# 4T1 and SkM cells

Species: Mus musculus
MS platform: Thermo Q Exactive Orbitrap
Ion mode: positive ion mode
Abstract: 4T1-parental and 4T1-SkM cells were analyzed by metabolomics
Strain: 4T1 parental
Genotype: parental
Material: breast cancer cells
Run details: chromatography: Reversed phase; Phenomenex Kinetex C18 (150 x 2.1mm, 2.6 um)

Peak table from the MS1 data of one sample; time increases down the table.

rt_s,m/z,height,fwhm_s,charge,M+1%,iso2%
160,452.277,6.6e3,7,1,35,-
160,355.281,4.8e3,5,-,-,-
160,202.086,2.4e3,12,-,-,-
160,130.065,1.7e3,10,-,-,-
160,502.292,1.0e5,5,1,26,5
160,524.274,7.8e3,5,1,39,-
160,465.378,5.6e3,5,-,-,-
160,483.408,3.5e3,5,-,-,-
160,758.568,3.3e3,7,-,-,-
160,247.166,2.2e3,12,-,-,-
160,598.488,2.2e3,5,-,-,-
161,443.334,7.5e3,4,-,-,-
161,421.352,5.2e3,4,-,-,-
161,259.151,2.0e3,22,-,-,-
161,215.125,1.6e3,9,-,-,-
161,120.055,1.6e3,6,-,-,-
161,394.353,8.3e3,4,-,-,-
161,91.006,7.0e3,7,-,-,-
161,399.308,5.7e3,5,-,-,-
161,195.123,5.3e3,6,-,-,-
161,530.287,4.7e3,4,-,-,-
161,350.326,4.2e3,6,-,-,-
161,130.522,2.9e3,13,-,-,-
161,144.102,2.4e3,54,-,-,-
161,239.149,2.4e3,4,-,-,-
161,770.605,2.1e3,8,-,-,-
161,271.144,1.5e3,5,-,-,-
161,290.847,1.5e3,3,-,-,-
162,104.107,4.7e5,2,1,5,-
162,86.096,2.8e4,2,-,-,-
162,224.988,9.0e3,24,-,-,-
162,84.081,7.6e3,34,-,-,-
162,304.300,7.2e3,17,-,-,-
162,146.118,6.8e3,9,-,-,-
162,147.984,5.5e3,5,-,-,-
162,151.097,5.4e3,4,-,-,-
162,332.331,4.9e3,9,-,-,-
162,342.337,4.7e3,7,-,-,-
162,118.123,4.7e3,8,-,-,-
162,277.105,3.8e3,5,-,-,-
162,226.159,3.7e3,33,-,-,-
162,85.067,3.5e3,35,-,-,-
162,120.081,3.2e3,3,-,-,-
162,103.070,3.0e3,5,-,-,-
162,182.985,2.7e3,23,-,-,-
162,666.602,2.1e3,6,-,-,-
162,137.115,1.9e3,7,-,-,-
162,747.608,1.8e3,7,-,-,-
162,216.923,1.8e3,6,-,-,-
162,83.081,1.5e3,33,-,-,-
162,813.684,1.2e4,32,-,-,-
162,763.596,2.9e3,19,-,-,-
162,85.076,2.9e3,19,-,-,-
162,91.504,2.8e3,8,-,-,-
162,125.107,2.5e3,33,-,-,-
162,787.666,1.9e3,20,-,-,-
162,271.151,1.7e3,6,-,-,-
162,110.522,1.6e3,8,-,-,-
163,227.175,4.3e3,8,2,33,-
163,453.343,3.3e3,3,-,-,-
163,97.040,1.9e3,10,-,-,-
164,108.949,2.2e3,7,-,-,-
164,377.212,1.8e3,7,-,-,-
164,91.505,1.7e3,4,-,-,-
164,240.232,1.6e3,8,-,-,-
164,88.112,2.9e4,3,-,-,-
164,217.105,2.5e4,9,1,13,-
164,137.046,1.3e4,11,-,-,-
164,156.042,8.2e3,3,-,-,-
164,125.084,7.9e3,9,-,-,-
164,93.057,5.1e3,31,-,-,-
164,789.618,4.4e3,11,-,-,-
164,132.048,4.3e3,33,-,-,-
164,134.096,4.0e3,3,-,-,-
164,106.039,3.4e3,4,-,-,-
164,335.198,3.4e3,5,-,-,-
164,333.203,2.5e3,20,-,-,-
164,215.089,2.4e3,16,-,-,-
164,198.017,2.1e3,14,-,-,-
164,194.096,2.0e3,22,-,-,-
164,132.066,2.0e3,39,-,-,-
164,177.952,1.9e3,16,-,-,-
164,141.139,1.9e3,4,-,-,-
165,136.112,2.0e4,4,-,-,-
165,108.081,1.6e4,4,-,-,-
165,242.925,1.5e4,9,-,-,-
165,164.143,1.1e4,4,-,-,-
165,233.078,8.8e3,3,-,-,-
165,151.131,6.4e3,3,-,-,-
165,232.896,4.6e3,2,-,-,-
165,124.923,4.1e3,3,-,-,-
165,333.300,4.0e3,4,-,-,-
165,410.848,3.1e3,10,-,-,-
165,478.835,2.8e3,4,-,-,-
165,98.079,2.7e3,36,-,-,-
165,354.337,2.6e3,3,-,-,-
165,254.190,2.5e3,8,-,-,-
165,127.123,2.5e3,17,-,-,-
165,718.574,2.3e3,31,-,-,-
165,175.002,2.3e3,4,-,-,-
